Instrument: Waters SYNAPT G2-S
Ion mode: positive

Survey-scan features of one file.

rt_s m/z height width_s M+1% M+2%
687 663.453 2.1e4 7 42 11
688 685.434 1.5e4 7 46 12
688 701.408 1.4e4 7 40 13
699 537.354 1.0e5 5 28 10
699 521.380 4.3e4 5 30 6
699 516.424 2.8e4 4 32 5
699 355.284 1.7e4 5 20 -
699 1019.773 9.1e3 4 59 -
781 549.412 1.4e4 5 30 -
782 565.385 2.8e4 5 31 12
782 544.456 9.1e3 5 41 -
786 214.917 3.5e4 3 - -
786 230.890 1.4e4 4 - -
786 139.988 9.7e3 3 - -
789 1040.517 8.3e3 6 - -
790 1097.667 1.0e4 8 - -
792 1039.400 4.7e4 5 65 -
792 984.902 4.4e4 8 - -
792 982.281 4.0e4 6 - -
792 982.221 3.4e4 6 - -
792 1100.687 3.2e4 6 - -
792 1101.424 2.8e4 7 - -
792 1036.570 2.8e4 6 - -
792 1101.248 2.7e4 6 - -
792 1100.480 2.5e4 6 41 -
792 1036.952 2.4e4 5 - -
792 1101.372 2.4e4 6 - -
792 1036.401 2.3e4 4 109 -
792 1100.548 2.3e4 5 63 -
792 1040.282 1.9e4 6 - -
792 1100.604 1.8e4 6 86 -
792 1097.957 1.7e4 6 - -
792 1040.119 1.6e4 6 114 -
792 1040.345 1.2e4 7 126 -
792 1100.306 1.2e4 6 - -
792 1039.233 9.7e3 5 209 -
792 984.699 9.2e3 9 - -
792 1101.895 8.9e3 10 - -
793 1040.091 3.8e4 6 - -
793 1097.609 2.7e4 6 - -
793 985.860 2.7e4 7 - -
793 1100.836 2.4e4 6 - -
793 985.433 2.2e4 7 - -
793 1101.786 2.1e4 6 - -
793 1039.171 1.9e4 4 94 -
793 1036.476 1.8e4 6 - -
793 1101.727 1.6e4 6 - -
793 1101.133 1.5e4 5 - -
793 1036.680 1.5e4 6 - -
793 1101.657 1.4e4 7 - -
793 1039.457 1.4e4 6 49 -
793 982.487 9.7e3 8 - -
794 982.124 2.5e4 6 - -
